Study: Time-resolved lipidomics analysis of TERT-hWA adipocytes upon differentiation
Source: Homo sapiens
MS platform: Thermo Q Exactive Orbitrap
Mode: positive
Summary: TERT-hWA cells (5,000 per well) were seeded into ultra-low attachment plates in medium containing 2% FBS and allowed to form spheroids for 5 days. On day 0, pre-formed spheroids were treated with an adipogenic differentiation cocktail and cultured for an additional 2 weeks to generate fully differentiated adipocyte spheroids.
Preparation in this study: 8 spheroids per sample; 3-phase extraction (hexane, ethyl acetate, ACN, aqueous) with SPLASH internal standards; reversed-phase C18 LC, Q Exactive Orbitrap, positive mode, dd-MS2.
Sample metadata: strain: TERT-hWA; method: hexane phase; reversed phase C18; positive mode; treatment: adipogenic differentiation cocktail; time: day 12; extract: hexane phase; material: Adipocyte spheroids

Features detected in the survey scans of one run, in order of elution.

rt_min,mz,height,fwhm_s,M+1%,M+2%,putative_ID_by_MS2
15.88,843.705,5.4e6,13,56,17,
15.88,859.680,8.7e5,13,59,24,
15.97,783.591,1.4e6,24,50,18,
15.97,888.765,5.9e5,67,58,-,
15.97,893.721,5.2e5,64,58,-,
15.97,812.734,5.0e5,16,49,-,
15.97,817.689,4.9e5,16,53,-,
16.01,762.661,8.6e6,24,53,-,TG 44:3; C47H84O6 [M+NH4]+
16.01,767.617,4.9e6,24,50,15,
16.01,790.692,1.5e6,27,55,17,
16.10,862.750,2.6e6,43,58,-,
16.10,867.705,2.1e6,67,58,-,
16.10,836.735,2.1e6,37,54,-,
16.10,841.690,1.7e6,37,56,-,
16.15,710.630,2.6e7,19,48,13,TG 40:1; C43H80O6 [M+NH4]+
16.15,715.585,1.1e7,19,48,12,C43H80O6 [M+Na]+
16.15,738.659,5.0e6,24,45,12,
16.15,731.559,2.7e6,19,47,16,
16.24,788.677,1.5e6,27,-,-,TG 46:4; C49H86O6 [M+NH4]+
16.37,736.646,1.7e7,16,51,-,
16.37,741.601,8.1e6,16,51,13,
16.37,764.675,3.2e6,19,50,15,
16.37,757.575,2.2e6,16,49,17,
16.37,789.680,7.9e5,27,-,-,
16.37,793.632,6.8e5,29,57,-,C49H86O6 [M+Na]+
16.41,814.693,5.8e5,53,51,-,TG 48:5; C51H88O6 [M+NH4]+
16.46,864.709,5.0e5,13,63,-,
16.50,684.615,4.1e6,16,46,11,TG 38:0; C41H78O6 [M+NH4]+
16.50,689.570,2.0e6,16,46,11,C41H78O6 [M+Na]+
16.50,705.544,4.9e5,16,50,-,
16.55,273.167,5.7e5,427,-,-,
16.68,724.646,3.5e6,16,49,13,TG 41:1; C44H82O6 [M+NH4]+
16.68,729.602,2.1e6,16,50,13,
16.68,745.576,6.1e5,16,46,15,
16.68,752.678,5.5e5,16,53,14,
16.68,335.126,4.4e5,182,21,-,
16.77,413.267,1.6e6,182,28,4,
16.81,897.752,1.2e6,32,57,-,C55H102NaO7+
16.86,892.796,1.4e6,70,58,-,
16.90,871.736,2.6e6,19,56,17,
16.90,845.664,6.3e5,16,59,-,
16.90,887.710,4.3e5,16,59,22,
16.95,931.622,3.3e6,13,68,25,
16.95,866.780,3.1e6,19,56,18,
16.95,947.596,1.8e6,11,70,28,
16.95,750.662,5.5e5,56,50,-,C46H88NO6+
16.99,926.666,9.5e6,16,69,25,
16.99,954.697,3.0e6,13,73,26,
17.04,838.749,1.0e6,19,55,-,
17.04,894.809,7.8e5,32,62,16,C55H108NO7+
17.08,790.692,8.5e7,13,54,17,TG 46:3; C49H88O6 [M+NH4]+
17.08,795.647,2.1e7,16,56,16,C49H88O6 [M+Na]+
17.08,818.723,9.0e6,13,56,19,
17.08,811.621,4.7e6,19,55,18,
17.08,874.786,1.0e6,13,62,14,
17.08,840.764,9.9e5,16,61,17,
17.08,804.707,8.5e5,13,51,-,
17.08,863.635,6.1e5,16,53,-,
17.08,845.719,5.5e5,19,40,-,
17.08,860.771,5.3e5,13,65,-,
17.08,832.740,4.3e5,13,54,-,
17.13,865.769,1.6e6,43,-,-,
17.13,890.781,1.4e6,35,56,-,C55H104NO7+
17.17,866.723,2.3e6,16,56,39,TG 52:7; C55H92O6 [M+NH4]+
17.17,895.737,8.2e5,67,57,-,
17.17,871.679,6.7e5,16,69,48,
17.21,764.677,4.0e7,27,53,17,
17.21,848.769,5.3e5,30,59,18,C53H102NO6+
17.26,738.662,1.6e7,19,49,13,TG 42:1; C45H84O6 [M+NH4]+
17.26,769.632,1.1e7,32,52,14,C47H86NaO6+
17.26,743.617,4.4e6,19,50,14,
17.26,785.606,2.7e6,30,52,18,
17.31,840.708,1.6e6,16,53,-,C53H90O6 [M+NH4]+
17.31,759.591,9.1e5,22,50,20,
17.35,816.708,6.6e6,27,54,-,
17.35,753.681,6.0e5,16,-,-,
17.35,845.663,6.0e5,19,-,-,
17.40,821.663,2.5e6,35,55,-,
17.40,837.638,6.2e5,35,57,-,
17.49,892.739,3.6e6,14,65,-,TG 54:8; C57H94O6 [M+NH4]+
17.49,712.646,2.7e6,16,49,12,TG 40:0; C43H82O6 [M+NH4]+
17.49,847.679,1.5e6,43,62,-,C53H92O6 [M+Na]+
17.49,880.718,1.2e6,14,68,22,
17.49,885.670,5.0e5,14,63,-,
17.53,897.695,1.8e6,16,61,19,
17.53,717.601,1.0e6,16,49,13,C43H82O6 [M+Na]+
17.53,913.669,6.3e5,16,72,-,
17.53,899.767,4.5e5,19,50,-,
17.62,804.708,1.8e6,19,55,22,TG 47:3; C50H90O6 [M+NH4]+
17.62,809.664,9.6e5,21,54,15,
17.67,866.724,2.4e6,16,59,-,TG 52:7; C55H92O6 [M+NH4]+
17.67,871.680,1.5e6,16,60,-,
17.67,887.653,5.4e5,16,64,-,
17.71,778.693,1.9e6,21,51,18,TG 45:2; C48H88O6 [M+NH4]+
17.71,863.654,4.8e5,43,60,-,
17.76,783.648,1.0e6,16,54,15,C48H88O6 [M+Na]+
17.80,752.677,1.3e6,19,49,14,TG 43:1; C46H86O6 [M+NH4]+
17.80,301.141,1.0e6,51,18,-,
17.80,757.633,6.8e5,19,49,-,
17.80,352.898,6.7e5,753,-,-,
17.84,420.885,6.7e5,758,-,-,
17.89,894.755,3.9e6,32,62,-,
17.89,899.710,2.2e6,13,64,27,C57H96O6 [M+Na]+
17.89,915.685,7.7e5,13,62,32,
17.93,873.695,3.8e6,13,60,19,
17.93,889.669,1.3e6,13,57,-,
18.07,823.678,3.2e7,16,56,17,
18.07,842.722,6.6e6,19,55,-,TG 50:5; C53H92O6 [M+NH4]+
18.07,839.651,5.7e6,19,60,23,
18.07,832.738,1.7e6,16,51,-,
18.07,860.772,6.9e5,16,62,-,
18.07,866.778,6.0e5,29,54,-,
18.07,354.285,5.3e5,142,-,-,C17H40NO6+
18.07,934.811,4.6e5,13,62,-,
18.11,818.724,4.1e8,13,56,17,
18.11,846.751,1.6e7,24,61,18,C53H100NO6+
18.11,902.816,2.9e6,16,59,19,
18.11,547.472,2.4e6,13,43,-,C35H63O4+
18.11,891.666,1.9e6,16,63,15,
18.11,888.801,1.5e6,16,69,18,
18.11,874.786,1.2e6,16,66,-,
18.11,881.633,5.0e5,16,68,51,
18.11,959.650,4.5e5,11,61,-,
18.11,1027.643,4.5e5,16,66,-,
18.20,982.726,6.3e5,13,57,23,
18.24,792.610,8.4e5,16,-,-,
18.24,849.770,6.9e5,32,-,-,
18.24,897.762,5.5e5,32,-,-,
18.29,792.708,4.0e8,16,54,16,
18.29,797.662,2.6e7,21,54,16,C49H90O6 [M+Na]+
18.29,813.636,4.2e6,24,58,21,
18.29,876.801,2.6e6,19,60,22,
18.29,822.741,2.6e6,30,21,-,
18.29,521.457,1.7e6,19,33,-,C33H61O4+
18.29,865.647,1.6e6,13,50,24,
18.29,862.785,1.4e6,19,65,-,
18.29,519.441,1.2e6,13,35,-,C33H59O4+
18.29,549.487,1.1e6,13,42,-,
18.29,855.621,4.9e5,19,63,42,
18.29,775.684,4.5e5,16,50,-,C49H90O6 [M+H]+
18.33,766.693,6.9e7,19,50,14,TG 44:1; C47H88O6 [M+NH4]+
18.33,844.738,3.5e7,32,57,-,TG 50:4; C53H94O6 [M+NH4]+
18.33,868.738,1.3e7,13,64,-,
18.38,873.694,1.2e6,19,57,-,
18.38,850.784,7.0e5,22,53,12,
18.42,771.648,6.2e6,22,53,13,C47H88O6 [M+Na]+
18.47,740.677,4.1e6,16,50,14,
18.47,787.622,1.0e6,22,51,17,
18.51,920.770,3.2e6,16,63,-,
18.51,745.632,6.3e5,16,51,-,
18.56,925.725,6.2e5,16,64,-,
18.60,849.694,4.6e6,46,57,-,C53H94NaO6+
18.60,865.668,1.2e6,35,56,-,
18.65,832.739,8.7e6,16,58,20,
18.65,837.694,2.1e6,19,58,16,
18.65,853.668,4.5e5,22,52,22,
18.69,894.754,2.0e7,16,61,-,
18.69,899.709,5.5e6,14,65,-,C57H96O6 [M+Na]+
18.69,915.683,1.7e6,14,67,-,
18.78,806.723,1.1e7,16,56,16,TG 47:2; C50H92O6 [M+NH4]+
18.78,811.679,3.5e6,19,55,14,C50H92O6 [M+Na]+
18.78,827.653,7.6e5,19,56,22,
18.78,835.755,6.5e5,24,-,-,
18.83,891.683,7.3e5,32,57,-,
18.83,498.901,6.3e5,51,-,-,
18.83,294.939,6.0e5,51,-,-,
18.88,780.708,2.1e6,22,54,15,TG 45:1; C48H90O6 [M+NH4]+
18.88,1072.739,1.6e6,14,78,33,
18.88,785.663,7.9e5,16,54,13,
18.88,304.248,4.7e5,297,-,-,C16H34NO4+
18.92,922.784,3.7e6,37,65,-,TG 56:7; C59H100O6 [M+NH4]+
18.92,927.740,1.4e6,14,64,23,C59H100O6 [M+Na]+
18.92,413.266,1.2e6,32,24,-,
18.92,362.926,1.2e6,48,-,-,
18.92,430.914,9.6e5,48,9,-,
18.92,301.141,8.0e5,35,18,-,
18.92,436.342,6.5e5,38,-,-,
18.92,420.885,5.5e5,43,-,-,
18.92,352.897,5.4e5,46,-,-,
18.92,943.715,4.7e5,14,61,-,
18.96,858.753,1.3e6,32,58,-,TG 51:4; C54H96O6 [M+NH4]+
19.01,901.725,3.8e6,16,62,24,
19.01,917.699,1.0e6,16,63,-,
19.05,896.769,3.2e7,16,60,23,
19.05,875.709,2.6e6,46,63,-,
19.05,884.771,6.0e5,54,70,-,TG 53:5; C56H98O6 [M+NH4]+
19.10,870.753,3.2e7,13,61,-,
19.10,851.708,2.7e7,16,59,18,C53H96O6 [M+Na]+
19.10,875.787,7.7e6,16,30,-,
19.10,867.682,4.4e6,16,55,22,
19.10,930.847,2.8e6,13,62,21,
19.10,919.696,2.0e6,13,53,20,
19.10,916.833,1.4e6,13,76,23,
19.10,860.767,1.4e6,16,-,-,
19.10,902.815,1.1e6,16,73,-,C57H108NO6+
19.10,888.802,6.5e5,16,81,-,
19.10,987.680,4.9e5,13,53,-,
19.10,950.800,4.8e5,11,-,-,
19.14,846.754,4.4e8,16,59,19,TG 50:3; C53H96O6 [M+NH4]+
19.14,575.503,1.7e6,16,44,-,
19.14,1130.816,6.7e5,19,81,29,
19.14,909.667,5.4e5,13,72,58,
19.28,820.821,5.3e6,19,63,-,
19.28,850.771,3.0e6,37,-,-,
19.28,820.866,9.0e5,13,-,-,
19.28,820.471,7.3e5,16,56,-,
19.28,820.567,6.1e5,19,-,-,
19.28,961.662,5.5e5,21,62,-,
19.32,820.739,1.1e9,16,56,17,TG 48:2; C51H94O6 [M+NH4]+
19.32,825.693,3.3e7,21,54,18,C51H94O6 [M+Na]+
19.32,549.488,6.3e6,19,34,8,C35H65O4+
19.32,841.667,4.1e6,27,56,22,
19.32,904.831,4.1e6,19,63,20,
19.32,547.472,3.7e6,16,36,-,C35H63O4+
19.32,893.680,3.0e6,19,55,21,
19.32,890.818,2.0e6,21,88,27,
19.32,803.710,1.2e6,16,62,44,C51H94O6 [M+H]+
19.32,877.803,1.2e6,27,-,-,
19.32,883.654,6.6e5,21,-,-,
19.32,820.984,5.1e5,21,63,-,
19.36,820.590,7.9e5,16,60,-,
19.36,1029.659,5.2e5,21,55,-,
19.36,936.817,4.4e5,21,57,-,
19.36,925.786,4.4e5,11,-,-,
19.41,872.769,2.5e7,40,60,-,
19.41,851.780,5.9e5,43,-,-,
19.45,794.724,2.7e8,19,54,15,
19.45,521.456,1.6e6,21,42,-,C33H61O4+
19.45,523.473,8.2e5,19,38,-,
19.50,799.679,1.2e7,24,56,17,
19.50,815.653,1.7e6,24,51,15,
19.50,878.816,1.7e6,19,53,19,
19.50,794.801,1.4e6,19,64,-,
19.50,864.803,9.9e5,19,48,-,
19.50,948.803,7.6e5,27,56,-,
19.50,795.666,6.9e5,16,-,-,
19.59,768.708,2.1e7,13,53,15,
19.63,773.664,1.6e6,19,53,13,
19.68,860.769,9.1e6,19,63,25,TG 51:3; C54H98O6 [M+NH4]+
19.68,867.683,1.4e6,30,65,25,
19.72,922.785,6.6e6,16,66,-,
19.72,865.724,1.1e6,24,61,17,
19.72,927.740,8.8e5,16,65,-,
19.81,834.754,2.7e7,19,58,18,TG 49:2; C52H96O6 [M+NH4]+
19.81,898.785,1.6e7,19,62,-,
19.86,839.709,5.0e6,16,57,17,
19.86,903.741,3.0e6,19,58,-,
19.86,855.684,8.5e5,16,68,26,
19.86,919.716,7.7e5,13,56,-,
19.90,950.815,1.3e6,24,68,-,TG 58:7; C61H104O6 [M+NH4]+
19.90,430.914,8.9e5,40,-,-,
19.90,413.266,7.3e5,27,25,-,
19.90,498.901,5.7e5,40,-,-,
19.90,901.726,5.5e5,16,64,-,C57H98O6 [M+Na]+
19.90,797.664,4.7e5,32,52,-,
19.95,877.725,3.1e6,32,62,-,
19.95,362.926,1.0e6,40,7,-,
19.95,893.698,7.0e5,24,-,-,
19.95,294.939,6.0e5,43,-,-,
19.95,301.141,5.8e5,30,21,-,
19.95,352.897,5.4e5,35,-,-,
19.95,420.885,5.1e5,35,-,-,
19.99,808.739,9.4e6,16,53,17,
19.99,813.694,1.9e6,13,59,16,
20.04,929.756,1.6e6,19,66,23,C59H102O6 [M+Na]+
20.08,924.800,1.1e7,16,65,26,TG 56:6; C59H102O6 [M+NH4]+
20.13,874.786,2.1e8,19,61,20,
20.13,879.740,2.1e7,16,60,20,
20.13,902.815,8.1e6,16,60,-,C57H108NO6+
20.13,895.714,3.5e6,13,61,23,
20.13,958.879,1.8e6,16,64,25,
20.13,888.799,1.1e6,19,-,-,
20.13,947.728,1.0e6,16,60,20,
20.13,944.863,9.5e5,16,66,23,
20.13,930.848,8.2e5,16,72,-,
20.13,875.859,5.9e5,13,-,-,
20.13,916.831,5.7e5,13,58,-,
20.17,886.784,1.3e6,37,67,-,TG 53:4; C56H100O6 [M+NH4]+
20.17,782.724,8.5e5,13,48,16,TG 45:0; C48H92O6 [M+NH4]+
20.26,900.800,9.8e6,45,58,-,
20.30,869.698,3.5e6,21,59,22,
20.30,921.712,2.6e6,21,66,19,
20.30,989.701,5.8e5,19,53,20,
20.35,848.771,9.0e8,16,58,18,TG 50:2; C53H98O6 [M+NH4]+
20.35,853.724,3.1e7,21,57,18,C53H98O6 [M+Na]+
20.35,932.863,3.9e6,21,64,22,
20.35,575.503,2.6e6,21,50,-,
20.35,918.847,2.3e6,19,66,19,
20.35,904.828,1.8e6,32,59,-,
20.35,577.519,1.7e6,19,45,9,
20.35,831.746,1.0e6,16,69,39,C53H99O6+
20.35,964.855,4.9e5,16,55,-,
20.39,911.682,6.4e5,24,67,53,
20.39,848.590,4.6e5,13,-,-,
20.44,829.799,4.3e7,13,55,17,
20.44,828.793,2.8e6,16,-,-,
20.44,857.829,5.9e5,16,64,-,
20.44,570.548,5.1e5,13,22,-,
20.52,549.488,5.5e6,26,41,-,C35H65O4+
20.52,822.837,3.3e6,18,52,18,
20.52,822.820,1.7e6,18,54,15,
20.52,822.630,6.5e5,13,-,-,
20.57,822.756,5.5e8,16,56,17,TG 48:1; C51H96O6 [M+NH4]+
20.57,827.710,2.3e7,24,55,18,C51H96O6 [M+Na]+
20.57,906.848,2.8e6,18,62,21,
20.57,895.696,2.4e6,16,48,16,
20.57,892.832,1.5e6,21,66,20,
20.57,551.505,1.3e6,21,42,9,
20.57,805.728,9.5e5,16,44,21,
20.57,879.816,9.5e5,13,-,-,
20.57,885.666,5.5e5,18,53,45,
20.57,963.682,5.4e5,18,56,-,
20.61,843.684,2.5e6,32,63,26,
20.70,888.801,4.1e6,21,59,-,TG 53:3; C56H102O6 [M+NH4]+
20.70,523.473,9.1e5,19,36,-,C33H63O4+
20.70,796.817,4.5e5,13,51,-,
20.74,796.740,6.8e7,16,54,15,TG 46:0; C49H94O6 [M+NH4]+
20.74,801.695,5.3e6,21,56,16,C49H94NaO6+
20.74,880.831,6.3e5,16,53,-,
20.74,952.831,6.3e5,45,81,-,C61H110NO6+
20.79,817.669,7.6e5,19,53,20,
20.79,806.761,6.5e5,13,60,-,C51H96O5 [M+NH4]+
20.83,862.785,1.4e7,19,61,22,TG 51:2; C54H100O6 [M+NH4]+
20.83,926.817,5.3e6,16,62,-,TG 56:5; C59H104O6 [M+NH4]+
20.88,867.740,2.3e6,19,59,18,
20.88,931.772,7.9e5,16,61,-,C59H104O6 [M+Na]+
20.92,810.755,1.5e6,19,60,15,
20.97,851.711,5.7e5,29,53,-,
21.01,825.695,1.7e6,32,55,-,
21.01,905.757,1.1e6,29,74,-,
21.01,799.679,4.3e5,35,59,-,
21.06,836.770,9.2e6,35,58,18,TG 49:1; C52H98O6 [M+NH4]+
21.06,841.726,1.8e6,16,55,17,C52H98O6 [M+Na]+
21.10,907.771,1.0e7,16,62,20,C57H104NaO6+
21.10,923.745,1.9e6,16,67,24,
21.10,413.266,8.2e5,29,-,-,
21.10,394.353,5.3e5,1184,-,-,C21H48NO5+
21.14,902.816,5.6e7,19,62,23,TG 54:3; C57H104O6 [M+NH4]+
21.14,930.846,2.5e6,19,62,-,
21.14,986.910,4.6e5,21,72,33,
21.19,928.831,2.2e6,48,58,-,TG 56:4; C59H106O6 [M+NH4]+
21.19,914.816,4.9e5,40,68,-,TG 55:4; C58H104O6 [M+NH4]+
21.32,876.802,2.9e8,19,61,20,TG 52:2; C55H102O6 [M+NH4]+
21.32,881.755,2.5e7,19,60,20,C55H102O6 [M+Na]+
21.32,905.831,5.4e6,27,30,-,C56H109N2O6+
21.32,897.729,3.6e6,21,59,23,
21.32,960.894,2.1e6,19,68,26,
21.32,949.743,1.3e6,19,69,23,
21.32,946.879,1.3e6,19,60,20,
21.32,603.535,7.7e5,19,42,10,C39H71O4+
21.32,918.847,6.8e5,29,65,-,
21.46,954.847,6.2e5,40,69,-,C61H108O6 [M+NH4]+
21.54,850.786,2.6e8,16,58,18,
21.54,577.519,1.8e6,29,44,10,C37H69O4+
21.54,923.726,1.2e6,16,58,18,
21.54,907.845,6.5e5,32,-,-,
21.59,855.740,2.2e7,19,58,18,
21.59,934.878,2.1e6,19,66,22,
21.59,850.701,1.7e6,16,60,18,
21.59,850.718,1.6e6,16,56,19,
21.59,920.863,1.1e6,19,65,23,
21.59,916.831,9.3e5,24,72,-,TG 55:3; C58H106O6 [M+NH4]+
21.59,850.677,5.7e5,16,60,-,
21.59,833.759,4.3e5,16,-,-,
21.63,871.714,3.0e6,21,58,24,
21.63,251.186,8.4e5,1265,-,-,C12H27O5+
21.63,892.828,8.0e5,37,55,-,
21.72,864.800,3.0e6,24,64,22,TG 51:1; C54H102O6 [M+NH4]+
21.81,824.771,7.5e7,16,57,17,
21.81,890.816,2.5e6,45,58,-,TG 53:2; C56H104O6 [M+NH4]+
21.81,551.503,1.2e6,19,41,8,
21.81,908.863,7.4e5,19,61,21,
21.81,834.791,5.0e5,21,63,-,C53H100O5 [M+NH4]+
21.81,894.847,4.7e5,19,57,-,
21.86,829.725,1.3e7,19,55,17,
21.86,845.699,2.1e6,19,55,19,
21.86,824.851,4.8e5,16,43,-,
21.99,838.786,1.3e6,24,53,18,TG 49:0; C52H100O6 [M+NH4]+
22.03,930.849,5.1e6,27,65,24,
22.08,935.804,1.4e6,19,66,21,
22.08,956.865,7.0e5,30,69,-,TG 58:4; C61H110O6 [M+NH4]+
22.08,869.699,4.6e5,40,61,-,
22.08,869.756,4.4e5,38,68,-,C54H102O6 [M+Na]+
22.21,430.914,1.0e6,360,-,-,
22.21,498.902,6.3e5,357,-,-,
22.21,925.763,5.5e5,22,72,26,
22.26,909.789,3.6e6,22,63,23,C57H106NaO6+
22.26,420.886,6.6e5,322,-,-,
22.31,904.834,1.7e7,19,62,23,TG 54:2; C57H106O6 [M+NH4]+
22.31,294.939,7.2e5,373,-,-,
22.35,369.352,5.6e7,16,30,4,C27H45+
22.35,675.679,1.2e7,13,50,12,
22.35,391.285,7.2e6,710,28,-,
22.35,680.634,1.6e6,21,49,12,
22.35,1026.997,1.1e6,13,81,26,
22.35,674.673,7.6e5,16,-,-,
22.39,488.873,4.8e5,312,-,-,
22.48,312.363,6.8e5,1319,-,-,
22.57,878.818,2.0e7,19,59,19,TG 52:1; C55H104O6 [M+NH4]+
22.62,883.773,5.1e6,19,57,18,C55H104O6 [M+Na]+
